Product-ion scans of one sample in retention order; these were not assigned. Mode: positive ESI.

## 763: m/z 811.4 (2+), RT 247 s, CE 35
1222.7 6.9, 1221.7 4.5, 1166.6 5.9, 1165.4 19.0, 1164.5 8.7, 1066.5 5.1, 793.6 7.5, 788.5 21.9, 737.5 31.6, 736.7 100.0, 727.9 6.1, 723.1 14.2, 681.0 18.4, 680.2 50.7, 666.3 17.3

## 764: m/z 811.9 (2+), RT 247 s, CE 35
1223.6 6.8, 1222.6 6.7, 1166.5 17.0, 1165.5 10.4, 1164.6 5.2, 1067.6 6.3, 1066.5 5.2, 794.4 6.6, 789.0 27.8, 737.5 100.0, 736.7 40.6, 728.8 7.1, 727.8 4.1, 723.5 18.4, 680.9 47.8, 680.2 25.4, 666.9 14.4, 666.2 6.7

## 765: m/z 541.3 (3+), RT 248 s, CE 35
737.0 82.3, 736.3 100.0, 680.0 9.5, 525.3 7.2, 509.6 16.8, 497.9 6.4, 491.4 21.3

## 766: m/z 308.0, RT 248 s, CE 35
280.0 100.0, 266.0 44.9, 245.1 10.7, 244.1 79.9, 209.1 7.3, 208.1 6.8, 202.0 25.7, 180.1 4.2, 175.0 8.6

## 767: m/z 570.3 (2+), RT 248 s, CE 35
561.5 13.8, 541.5 100.0, 539.5 8.3, 506.0 7.9

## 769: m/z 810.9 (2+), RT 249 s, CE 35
1222.6 4.7, 1221.6 6.5, 1165.5 6.6, 1164.5 14.0, 1065.5 5.6, 994.5 4.7, 793.2 6.3, 788.1 16.9, 736.6 100.0, 722.6 11.9, 680.1 47.3, 666.1 12.8

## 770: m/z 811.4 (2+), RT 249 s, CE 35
1222.5 7.2, 1166.5 5.6, 1165.5 20.1, 1164.5 9.9, 1066.6 7.4, 794.1 4.5, 793.4 5.7, 788.9 10.2, 788.2 19.8, 737.0 100.0, 736.4 29.2, 728.3 5.1, 722.9 16.8, 680.4 73.4, 667.1 4.8, 666.1 11.9

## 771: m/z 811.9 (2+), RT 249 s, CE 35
1223.6 7.3, 1222.7 4.2, 1166.5 12.7, 1165.6 9.2, 1164.5 5.8, 1067.6 5.0, 1066.4 4.6, 794.4 10.8, 793.7 6.2, 788.9 24.0, 737.4 100.0, 736.6 37.5, 728.7 6.8, 723.6 12.3, 722.7 5.1, 680.9 50.1, 680.1 22.4, 666.7 14.4, 665.8 4.2

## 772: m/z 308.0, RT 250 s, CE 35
280.0 100.0, 266.0 47.7, 245.0 15.5, 244.0 90.9, 209.2 10.1, 208.1 7.7, 202.0 29.0, 175.1 8.6

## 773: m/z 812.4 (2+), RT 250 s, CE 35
1224.6 7.2, 1223.6 5.2, 1222.6 5.6, 1167.4 17.9, 1166.5 14.8, 1165.5 11.9, 1068.6 4.4, 1067.6 5.6, 1066.5 6.1, 996.5 4.4, 803.2 5.9, 794.6 16.8, 789.4 30.8, 738.6 13.3, 737.8 100.0, 737.0 62.8, 729.1 8.1, 728.2 5.3, 724.0 15.2, 723.1 7.9, 682.0 9.7, 681.3 35.3, 680.5 52.0, 667.1 19.2, 666.2 6.5

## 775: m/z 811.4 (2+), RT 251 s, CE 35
1222.6 9.1, 1166.6 6.9, 1165.5 20.6, 1164.5 9.6, 1066.4 7.8, 1065.6 5.0, 793.6 10.0, 788.9 5.6, 788.3 18.9, 737.5 20.4, 736.8 100.0, 728.2 4.8, 723.5 6.1, 722.7 14.6, 680.9 11.4, 680.2 56.0, 666.9 5.6, 666.2 15.9

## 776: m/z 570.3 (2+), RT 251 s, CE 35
561.5 12.6, 541.5 100.0, 539.3 4.7, 506.0 6.3, 492.0 5.6, 483.0 5.6

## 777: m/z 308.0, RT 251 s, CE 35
280.0 100.0, 266.0 51.1, 245.1 15.1, 244.1 87.4, 238.1 4.3, 209.2 8.8, 208.1 6.2, 202.0 31.3, 175.1 7.3

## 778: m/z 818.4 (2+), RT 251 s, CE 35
1358.6 6.7, 1222.6 6.8, 1221.5 10.5, 1165.5 14.7, 1164.5 34.6, 1065.5 12.4, 994.5 9.9, 808.5 6.5, 801.1 18.4, 786.6 100.0, 778.1 40.3, 777.3 7.6, 744.6 12.9, 736.9 19.5, 736.3 45.7, 722.6 11.7, 688.4 5.4, 687.6 4.2, 680.0 46.4, 673.8 4.1, 666.0 13.8, 571.2 4.8, 472.1 6.3, 455.2 4.5

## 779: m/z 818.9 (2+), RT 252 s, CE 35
1359.7 4.2, 1358.6 8.3, 1222.6 7.4, 1221.6 11.8, 1166.6 6.9, 1165.5 21.8, 1164.5 42.0, 1066.5 7.8, 1065.5 17.1, 995.5 6.8, 994.4 10.2, 808.5 5.9, 801.7 7.6, 800.8 10.4, 796.0 4.3, 787.5 10.9, 786.6 100.0, 779.0 7.7, 778.0 67.3, 744.5 20.2, 737.5 8.7, 736.6 80.1, 727.3 5.1, 723.0 7.2, 722.2 8.7, 688.0 16.0, 680.9 8.0, 680.0 63.3, 666.0 22.7, 642.3 5.9, 571.2 4.5, 472.3 9.5, 455.2 5.4, 278.2 4.3

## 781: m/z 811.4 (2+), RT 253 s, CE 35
1222.6 6.9, 1221.6 5.8, 1165.5 12.4, 1164.5 14.1, 1066.5 5.9, 1065.4 7.8, 793.5 11.6, 789.0 4.1, 788.2 17.7, 737.4 20.5, 736.6 100.0, 728.1 6.5, 722.7 14.5, 680.5 40.5, 679.8 22.8, 666.1 14.0

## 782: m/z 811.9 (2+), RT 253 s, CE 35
1223.5 7.4, 1222.6 5.9, 1167.5 4.9, 1166.5 21.9, 1165.5 15.8, 1164.5 4.9, 1067.5 9.6, 1066.4 6.7, 1065.4 5.3, 995.4 4.6, 802.7 5.5, 794.0 19.5, 789.4 7.9, 788.8 28.6, 780.5 4.6, 737.6 100.0, 736.9 74.5, 728.7 6.7, 727.8 4.4, 723.2 26.1, 680.9 63.8, 680.1 34.8, 666.9 20.0, 666.2 11.3

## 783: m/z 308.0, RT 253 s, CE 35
280.0 100.0, 266.0 47.2, 245.2 12.2, 244.1 84.3, 209.1 8.5, 208.1 6.8, 202.0 28.3, 175.0 8.8

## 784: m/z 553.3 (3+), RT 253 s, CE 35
821.4 10.8, 732.9 19.3, 701.4 24.1, 691.4 19.7, 690.4 100.0, 681.4 19.9, 676.9 21.9, 676.2 14.0, 668.7 11.0, 668.0 18.1, 631.9 61.5, 630.8 10.3, 623.1 11.6, 621.9 28.4, 583.3 15.9, 576.0 16.3, 575.2 35.0, 542.2 19.0, 541.5 21.5, 538.4 16.4, 533.4 32.6, 532.1 11.5, 529.5 20.0, 528.8 10.7, 526.6 10.9, 513.9 13.5, 510.8 10.6, 504.7 11.2, 491.0 11.1, 481.4 10.7, 473.8 19.4, 460.7 10.9, 457.0 13.7, 451.3 16.4, 426.4 10.9, 425.7 12.7

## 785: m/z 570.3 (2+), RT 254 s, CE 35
561.5 12.6, 541.5 100.0, 539.4 4.7, 505.8 4.6, 492.0 4.9, 483.0 4.8

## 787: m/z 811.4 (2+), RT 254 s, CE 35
1222.5 8.8, 1221.6 4.2, 1166.6 5.1, 1165.5 20.2, 1164.6 11.4, 1066.5 6.5, 1065.5 5.6, 793.6 9.5, 788.6 19.0, 737.5 33.9, 736.8 100.0, 727.9 11.9, 723.1 8.8, 722.3 4.2, 681.5 4.1, 680.3 67.3, 667.0 4.2, 666.2 9.4

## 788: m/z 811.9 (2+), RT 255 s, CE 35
1223.5 9.1, 1222.4 4.3, 1166.5 16.9, 1165.4 13.5, 1067.6 5.2, 1066.5 5.3, 794.3 15.1, 788.9 25.6, 737.5 100.0, 736.8 50.2, 728.0 5.8, 723.2 18.2, 680.9 49.9, 680.1 32.9, 667.0 8.5, 666.1 4.8

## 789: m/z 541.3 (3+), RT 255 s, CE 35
736.5 100.0, 680.0 5.6, 525.6 5.0, 509.8 6.9, 491.3 11.4

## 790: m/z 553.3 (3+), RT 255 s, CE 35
821.5 9.7, 756.9 11.8, 747.9 10.2, 733.8 21.7, 732.9 19.8, 701.5 10.3, 691.4 9.6, 690.5 100.0, 683.6 8.2, 681.9 21.3, 677.5 10.3, 676.4 44.2, 668.1 9.9, 637.0 9.1, 632.5 32.6, 631.8 36.0, 623.2 10.5, 622.3 8.9, 621.7 15.6, 613.5 14.2, 610.5 9.1, 575.6 29.1, 566.4 8.4, 541.9 46.3, 538.3 14.4, 533.6 17.2, 531.9 27.8, 529.6 18.8, 527.2 14.2, 519.7 15.1, 480.9 19.6, 466.6 10.4, 457.5 7.5, 456.9 25.3, 426.0 18.8, 396.2 14.0

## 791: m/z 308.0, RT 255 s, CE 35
280.0 100.0, 265.9 54.4, 245.2 12.6, 244.1 92.4, 209.1 9.5, 208.1 8.7, 202.1 28.5, 180.1 5.1, 175.1 10.8

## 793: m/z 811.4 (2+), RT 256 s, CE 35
1222.5 5.2, 1221.5 5.8, 1165.5 12.3, 1164.5 15.7, 1066.5 4.2, 1065.5 6.5, 794.1 4.2, 793.2 6.9, 788.1 18.2, 737.4 16.3, 736.6 100.0, 722.6 12.7, 680.5 34.1, 679.8 27.1, 666.1 13.3

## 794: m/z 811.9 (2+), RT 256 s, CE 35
1223.5 6.3, 1222.5 4.9, 1166.5 15.0, 1165.5 12.6, 1164.6 6.1, 1067.5 4.6, 1066.5 5.7, 794.2 11.2, 788.9 25.6, 737.9 21.3, 737.2 100.0, 736.2 11.2, 723.2 12.0, 680.9 43.9, 680.2 25.9, 667.0 10.6, 666.2 10.6

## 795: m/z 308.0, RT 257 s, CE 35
280.0 100.0, 265.9 47.2, 245.1 13.2, 244.1 84.8, 209.2 7.1, 208.1 6.5, 202.0 29.0, 175.1 9.9

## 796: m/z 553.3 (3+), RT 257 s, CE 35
821.1 11.4, 746.8 14.0, 733.3 12.3, 732.7 13.9, 724.7 8.2, 701.5 7.7, 691.5 14.1, 690.5 100.0, 682.1 6.3, 681.4 8.6, 677.5 7.5, 676.5 11.4, 633.5 6.1, 632.0 49.1, 630.2 9.4, 622.7 13.5, 621.8 17.0, 602.0 6.3, 584.5 5.8, 575.3 26.4, 547.5 10.9, 542.5 13.5, 541.7 18.4, 538.9 10.5, 538.0 10.0, 532.3 11.8, 489.8 8.1, 481.0 11.1, 472.4 6.5, 468.4 8.0, 461.1 6.6, 457.0 8.2, 451.3 9.2, 446.5 8.6, 425.9 15.2, 332.9 7.9

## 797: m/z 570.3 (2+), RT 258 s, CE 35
562.0 4.0, 561.3 7.1, 541.5 100.0, 539.6 8.1, 506.0 6.9, 492.0 4.2, 483.0 5.4

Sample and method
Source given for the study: Spinacia oleracea
Acquired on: LTQ-FT (Thermo Fisher Scientific)
This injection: tissue: leaf; organism: Spinacia oleracea; cultivar: Nihon
Study: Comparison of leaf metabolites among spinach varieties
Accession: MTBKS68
